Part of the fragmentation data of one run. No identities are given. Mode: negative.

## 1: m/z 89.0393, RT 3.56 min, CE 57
69.8824:0.20 71.0138:1.00 80.9824:0.25 87.0086:0.50

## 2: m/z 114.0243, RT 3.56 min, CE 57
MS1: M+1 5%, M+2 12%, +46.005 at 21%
68.9956:0.07 69.9992:0.07 97.9314:0.09 114.0244:1.00

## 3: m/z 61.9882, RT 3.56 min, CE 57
61.9883:1.00

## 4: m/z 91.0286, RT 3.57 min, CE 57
75.0784:0.08 88.2905:0.08 91.0285:1.00

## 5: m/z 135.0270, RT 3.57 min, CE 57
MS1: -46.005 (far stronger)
83.9946:0.05 99.9256:0.06 115.0207:1.00

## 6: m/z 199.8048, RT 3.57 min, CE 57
61.9882:0.03 99.9257:0.10 115.0203:0.02 162.8391:0.88 164.8361:0.76 199.8050:1.00

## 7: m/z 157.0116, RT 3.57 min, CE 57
63.9163:0.02 89.0243:1.00 100.9260:0.11 116.9955:0.03

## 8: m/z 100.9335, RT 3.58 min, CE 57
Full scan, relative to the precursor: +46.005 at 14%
99.5922:0.03 99.9258:1.00 100.9263:0.08 100.9334:0.07

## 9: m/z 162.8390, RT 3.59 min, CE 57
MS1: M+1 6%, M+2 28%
68.9956:0.02 89.0243:0.02 92.9956:0.09 110.8686:0.02 118.9248:0.02 118.9925:0.13 119.0507:0.03 124.0413:0.02 142.9927:0.05 162.8391:1.00

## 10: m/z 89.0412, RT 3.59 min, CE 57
71.0139:1.00 83.9903:0.21 87.0088:0.59

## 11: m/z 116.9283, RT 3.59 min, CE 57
73.0295:0.10 99.9258:0.76 100.9258:0.05 116.9285:1.00

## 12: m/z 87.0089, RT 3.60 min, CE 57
73.5059:0.22 87.0086:1.00

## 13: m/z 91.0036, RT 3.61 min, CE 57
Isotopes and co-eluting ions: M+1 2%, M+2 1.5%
52.4577:1.00 55.0918:0.92 61.1778:0.91

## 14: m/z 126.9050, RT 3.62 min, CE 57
78.2031:0.01 119.4843:0.01 119.9114:0.01 126.9049:1.00

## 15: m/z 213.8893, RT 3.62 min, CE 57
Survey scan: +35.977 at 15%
81.9725:0.05 107.0943:0.04 125.8731:0.70 125.9333:0.05 157.8630:1.00

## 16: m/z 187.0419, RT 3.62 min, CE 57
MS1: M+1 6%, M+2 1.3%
71.0139:0.04 115.0207:0.76 187.0418:1.00

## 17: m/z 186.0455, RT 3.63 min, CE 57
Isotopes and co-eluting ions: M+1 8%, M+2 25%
71.0138:0.06 114.0244:0.81 115.0207:0.39 186.0455:1.00

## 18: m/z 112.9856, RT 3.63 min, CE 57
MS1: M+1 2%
68.9957:1.00 112.9853:0.03

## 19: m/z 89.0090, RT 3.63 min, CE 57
71.0138:1.00 87.0088:0.51

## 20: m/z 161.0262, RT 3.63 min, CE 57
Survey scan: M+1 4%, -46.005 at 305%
99.9259:0.05 115.0208:1.00 116.9285:0.29 142.9247:0.04

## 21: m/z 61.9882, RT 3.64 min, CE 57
61.9883:1.00

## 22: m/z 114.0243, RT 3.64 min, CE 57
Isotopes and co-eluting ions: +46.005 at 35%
56.9426:0.06 68.9956:0.14 69.9992:0.13 97.9316:0.08 102.9759:0.08 104.9160:0.07 114.0245:1.00

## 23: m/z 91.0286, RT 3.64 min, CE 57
57.7870:0.07 75.2855:0.08 85.6820:0.08 91.0286:1.00

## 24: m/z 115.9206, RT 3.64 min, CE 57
57.3764:0.03 99.9258:0.63 115.9206:1.00

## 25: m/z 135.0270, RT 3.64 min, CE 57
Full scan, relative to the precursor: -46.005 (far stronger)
99.9257:0.13 115.0207:1.00

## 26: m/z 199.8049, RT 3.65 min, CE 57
61.9882:0.04 99.9258:0.07 115.0207:0.03 162.8040:0.02 162.8391:0.88 164.8011:0.02 164.8361:0.80 199.8051:1.00

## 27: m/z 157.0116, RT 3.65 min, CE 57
67.0278:0.02 89.0244:1.00 99.9256:0.04 100.9257:0.12 113.0605:0.03 116.9954:0.03

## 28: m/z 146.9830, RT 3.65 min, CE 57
61.9884:0.28 68.9959:0.23 89.0243:1.00 102.9491:0.16

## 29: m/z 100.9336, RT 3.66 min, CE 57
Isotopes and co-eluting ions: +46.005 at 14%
83.1086:0.26 100.9334:1.00

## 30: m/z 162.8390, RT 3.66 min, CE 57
75.9726:0.02 89.0243:0.03 92.9957:0.10 118.9925:0.11 119.0503:0.02 142.9927:0.03 162.8392:1.00

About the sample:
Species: Homo sapiens
MS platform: Thermo Q Exactive HF hybrid Orbitrap
Preparation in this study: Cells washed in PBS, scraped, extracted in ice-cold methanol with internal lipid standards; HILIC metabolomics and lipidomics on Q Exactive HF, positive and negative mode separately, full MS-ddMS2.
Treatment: mock infection (DMEM only)
Material: A549 cells
Strain: A549
Time: 4 days
Run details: genotype: Human
Project: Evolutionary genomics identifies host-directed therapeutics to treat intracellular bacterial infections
